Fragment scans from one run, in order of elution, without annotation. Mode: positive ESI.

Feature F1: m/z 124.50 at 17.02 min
[58.066 (82) | 59.050 (36) | 59.073 (17) | 65.038 (25) | 72.081 (19) | 73.066 (32) | 77.039 (13) | 89.062 (10) | 91.056 (17) | 93.056 (12) | 95.083 (8) | 108.079 (9) | 117.080 (9) | 118.087 (100) | 119.093 (12) | 120.078 (10) | 121.032 (24) | 122.094 (18)]

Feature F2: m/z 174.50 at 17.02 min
[65.039 (28) | 73.065 (32) | 77.039 (35) | 79.054 (22) | 89.061 (22) | 91.054 (30) | 102.091 (24) | 105.070 (26) | 107.049 (36) | 129.069 (23) | 131.076 (25) | 133.065 (22) | 135.044 (53) | 135.101 (28) | 149.026 (81) | 158.155 (100) | 169.077 (27) | 172.107 (27)]

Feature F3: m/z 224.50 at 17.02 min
[91.053 (19) | 93.070 (25) | 129.070 (17) | 141.002 (17) | 149.023 (100) | 155.071 (20) | 159.067 (37) | 165.055 (29) | 177.054 (31) | 191.000 (30) | 205.159 (82) | 206.161 (20) | 207.033 (68) | 207.162 (28) | 217.106 (21) | 219.172 (20) | 220.183 (30) | 222.114 (17)]

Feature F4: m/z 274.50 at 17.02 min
[57.070 (3) | 121.026 (4) | 149.023 (100) | 150.026 (12) | 201.045 (5) | 205.085 (5) | 256.299 (8) | 265.018 (3) | 270.315 (6)]

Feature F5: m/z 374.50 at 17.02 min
[59.050 (37) | 73.048 (20) | 103.076 (50) | 149.024 (77) | 173.155 (40) | 175.135 (48) | 267.002 (32) | 353.050 (71) | 354.052 (27) | 354.289 (73) | 355.069 (98) | 356.075 (37) | 357.066 (22) | 365.159 (16) | 365.294 (100) | 366.294 (21) | 371.101 (27) | 371.325 (16)]

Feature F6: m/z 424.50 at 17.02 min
[112.896 (20) | 121.103 (16) | 147.075 (16) | 149.025 (22) | 185.117 (13) | 207.029 (10) | 209.158 (10) | 260.766 (10) | 341.016 (12) | 403.244 (100) | 404.255 (11) | 405.243 (16) | 409.201 (14) | 414.207 (13) | 414.281 (12) | 415.254 (11) | 419.322 (11) | 421.272 (11)]

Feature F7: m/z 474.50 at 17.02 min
[112.895 (22) | 147.064 (34) | 221.084 (29) | 281.047 (24) | 341.016 (89) | 342.022 (30) | 343.019 (24) | 369.118 (17) | 429.086 (79) | 430.088 (19) | 445.117 (100) | 446.118 (39) | 447.118 (34) | 452.324 (18) | 453.191 (29) | 462.142 (37) | 463.158 (18) | 465.332 (17)]

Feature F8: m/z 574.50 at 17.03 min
[112.895 (82) | 113.062 (38) | 114.896 (57) | 222.086 (40) | 227.204 (67) | 262.760 (50) | 545.303 (46) | 551.282 (49) | 553.452 (37) | 555.218 (100) | 555.410 (37) | 556.394 (70) | 557.464 (51) | 559.309 (51) | 561.316 (40) | 565.300 (37) | 567.276 (52) | 569.277 (71)]

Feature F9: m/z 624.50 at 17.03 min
[221.084 (21) | 227.203 (14) | 267.001 (10) | 281.052 (15) | 336.697 (9) | 355.069 (70) | 356.074 (25) | 357.070 (17) | 607.222 (10) | 607.361 (9) | 609.401 (10) | 610.186 (100) | 611.187 (71) | 612.183 (76) | 613.182 (22) | 614.196 (18) | 617.351 (20) | 622.357 (16)]

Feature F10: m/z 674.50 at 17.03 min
[221.084 (37) | 227.201 (68) | 341.018 (60) | 355.072 (65) | 429.089 (100) | 430.086 (41) | 431.091 (28) | 644.914 (26) | 652.399 (25) | 653.416 (49) | 655.256 (33) | 657.343 (30) | 658.452 (28) | 662.406 (28) | 663.417 (33) | 667.385 (41) | 668.428 (38) | 671.359 (27)]

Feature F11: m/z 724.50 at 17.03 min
[112.895 (29) | 133.084 (31) | 227.201 (100) | 260.757 (33) | 262.756 (34) | 264.755 (30) | 336.694 (58) | 700.379 (34) | 701.274 (52) | 701.359 (52) | 702.391 (57) | 710.442 (55) | 711.445 (58) | 712.371 (34) | 712.467 (29) | 719.456 (81) | 720.475 (38) | 722.432 (46)]

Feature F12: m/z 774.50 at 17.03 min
[227.204 (42) | 281.055 (31) | 503.108 (20) | 504.120 (21) | 751.619 (29) | 752.466 (37) | 754.510 (25) | 757.458 (30) | 758.214 (75) | 759.221 (64) | 760.217 (100) | 761.203 (35) | 762.506 (41) | 763.490 (40) | 763.984 (20) | 764.516 (40) | 768.466 (53) | 770.456 (28)]

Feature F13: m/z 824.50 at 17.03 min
[338.690 (28) | 355.074 (37) | 468.567 (28) | 472.564 (31) | 578.570 (53) | 805.420 (37) | 806.451 (72) | 806.539 (100) | 806.924 (31) | 807.517 (31) | 808.530 (56) | 809.372 (31) | 812.312 (50) | 813.332 (41) | 815.422 (50) | 816.564 (47) | 818.453 (66) | 821.661 (38)]

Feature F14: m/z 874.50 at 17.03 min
[472.574 (50) | 482.565 (71) | 560.487 (55) | 562.497 (49) | 620.439 (69) | 622.458 (73) | 645.556 (80) | 668.474 (84) | 669.463 (48) | 675.442 (72) | 678.406 (100) | 692.358 (61) | 779.448 (49) | 850.964 (60) | 861.380 (68) | 863.463 (54) | 867.573 (51) | 868.557 (95)]

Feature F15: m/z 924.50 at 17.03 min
[429.088 (23) | 544.515 (23) | 634.425 (38) | 636.412 (34) | 690.394 (24) | 692.386 (38) | 694.374 (39) | 702.387 (38) | 706.353 (29) | 708.338 (26) | 710.340 (47) | 750.325 (24) | 752.336 (24) | 768.312 (40) | 842.262 (41) | 906.283 (32) | 908.247 (40) | 922.010 (100)]

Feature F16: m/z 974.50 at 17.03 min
[112.895 (53) | 470.576 (49) | 692.375 (66) | 694.366 (53) | 714.333 (55) | 823.829 (43) | 858.214 (100) | 900.189 (50) | 916.173 (58) | 918.160 (53) | 920.149 (96) | 936.162 (51) | 958.526 (51) | 960.148 (82) | 962.109 (49) | 966.130 (47) | 972.132 (83) | 972.211 (46)]

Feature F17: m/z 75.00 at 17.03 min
[50.018 (3) | 51.023 (5) | 53.003 (11) | 53.039 (9) | 58.873 (4) | 59.050 (100) | 60.048 (12) | 60.082 (6) | 61.029 (5) | 65.041 (4) | 67.052 (6) | 69.046 (39) | 70.066 (11) | 72.082 (6) | 73.064 (4)]

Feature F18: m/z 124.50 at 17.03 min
[55.055 (7) | 58.066 (63) | 59.050 (33) | 59.073 (24) | 65.039 (21) | 72.082 (11) | 73.065 (29) | 77.039 (7) | 91.055 (9) | 92.052 (6) | 93.058 (8) | 109.069 (8) | 114.093 (8) | 118.087 (100) | 120.081 (11) | 121.030 (11) | 121.092 (9) | 122.096 (15)]

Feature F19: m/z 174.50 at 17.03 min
[73.064 (26) | 77.037 (23) | 91.054 (20) | 93.065 (21) | 107.081 (24) | 117.056 (19) | 121.028 (21) | 131.080 (20) | 133.061 (24) | 133.099 (20) | 135.043 (61) | 135.102 (31) | 149.023 (75) | 158.098 (20) | 158.154 (100) | 163.040 (20) | 163.124 (22) | 170.096 (27)]

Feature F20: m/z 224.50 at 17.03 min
[67.054 (18) | 73.064 (18) | 77.038 (45) | 79.054 (22) | 91.054 (41) | 93.068 (38) | 119.085 (18) | 121.027 (20) | 129.071 (22) | 149.023 (100) | 159.065 (25) | 165.060 (19) | 177.057 (18) | 191.001 (47) | 193.001 (20) | 205.158 (64) | 207.031 (58) | 217.106 (27)]

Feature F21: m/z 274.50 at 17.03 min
[57.068 (4) | 121.029 (3) | 149.022 (100) | 150.025 (15) | 201.046 (3) | 205.086 (5) | 248.991 (4) | 256.299 (8) | 265.020 (5) | 270.314 (5)]

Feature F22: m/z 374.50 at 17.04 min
[59.050 (31) | 103.076 (65) | 115.114 (16) | 129.056 (30) | 149.025 (100) | 163.133 (18) | 173.154 (25) | 175.135 (38) | 199.920 (15) | 266.999 (31) | 351.209 (15) | 353.045 (32) | 354.287 (39) | 355.069 (49) | 356.070 (15) | 357.061 (17) | 365.290 (96) | 366.294 (25)]

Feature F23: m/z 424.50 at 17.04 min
[112.896 (17) | 114.896 (8) | 133.087 (10) | 149.024 (20) | 185.119 (9) | 222.091 (7) | 223.077 (11) | 251.157 (8) | 295.109 (9) | 341.017 (18) | 399.348 (10) | 403.243 (100) | 404.245 (15) | 405.246 (14) | 406.249 (8) | 409.174 (9) | 413.371 (9) | 416.227 (9)]

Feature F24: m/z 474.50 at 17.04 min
[112.894 (17) | 147.063 (30) | 221.083 (23) | 223.066 (15) | 262.762 (13) | 336.687 (16) | 338.690 (18) | 341.017 (56) | 342.016 (31) | 369.120 (16) | 429.088 (56) | 431.089 (16) | 445.119 (100) | 446.122 (60) | 447.118 (44) | 453.207 (13) | 462.141 (31) | 463.148 (16)]

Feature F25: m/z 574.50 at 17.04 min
[112.896 (42) | 227.201 (69) | 260.764 (33) | 334.690 (29) | 505.368 (32) | 552.217 (49) | 552.356 (28) | 555.228 (100) | 557.101 (30) | 559.179 (45) | 559.295 (30) | 561.235 (34) | 561.317 (75) | 565.382 (62) | 566.456 (30) | 567.333 (28) | 569.275 (39) | 570.315 (43)]

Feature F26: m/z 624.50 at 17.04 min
[221.085 (27) | 266.999 (9) | 281.052 (13) | 295.103 (12) | 336.695 (12) | 355.070 (70) | 356.072 (35) | 357.067 (21) | 371.093 (9) | 472.573 (10) | 597.497 (9) | 603.312 (13) | 610.180 (100) | 611.188 (62) | 612.181 (37) | 613.178 (16) | 614.178 (10) | 622.348 (11)]

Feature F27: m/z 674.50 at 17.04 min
[112.896 (25) | 227.201 (71) | 336.690 (23) | 341.016 (64) | 355.070 (28) | 371.110 (33) | 429.085 (100) | 635.370 (29) | 652.366 (27) | 657.441 (23) | 663.436 (36) | 664.410 (27) | 664.464 (25) | 666.385 (62) | 667.402 (73) | 669.403 (33) | 671.392 (35) | 672.414 (33)]

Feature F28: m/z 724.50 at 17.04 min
[227.202 (100) | 700.460 (38) | 701.386 (83) | 702.416 (46) | 703.566 (35) | 704.520 (35) | 705.364 (35) | 710.412 (79) | 710.946 (54) | 711.429 (46) | 712.377 (48) | 714.271 (62) | 714.379 (46) | 717.465 (35) | 718.393 (56) | 719.470 (33) | 721.432 (41) | 722.412 (39)]

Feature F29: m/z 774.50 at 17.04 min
[227.202 (21) | 429.094 (30) | 486.547 (17) | 503.118 (28) | 710.370 (21) | 756.410 (19) | 758.217 (97) | 758.521 (26) | 759.224 (87) | 760.220 (100) | 761.218 (28) | 761.353 (25) | 762.422 (19) | 762.517 (25) | 764.482 (30) | 766.300 (17) | 768.446 (19) | 770.487 (19)]

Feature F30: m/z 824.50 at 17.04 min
[112.896 (31) | 227.201 (27) | 336.692 (22) | 338.692 (28) | 355.071 (33) | 387.096 (36) | 431.115 (24) | 468.574 (58) | 472.550 (25) | 486.549 (30) | 610.680 (25) | 636.435 (38) | 692.395 (22) | 806.426 (24) | 806.553 (21) | 807.529 (29) | 812.478 (45) | 813.336 (100)]

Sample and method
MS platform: TripleTOF 5600+
Method: SWATH positive mode
Run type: blank
Title: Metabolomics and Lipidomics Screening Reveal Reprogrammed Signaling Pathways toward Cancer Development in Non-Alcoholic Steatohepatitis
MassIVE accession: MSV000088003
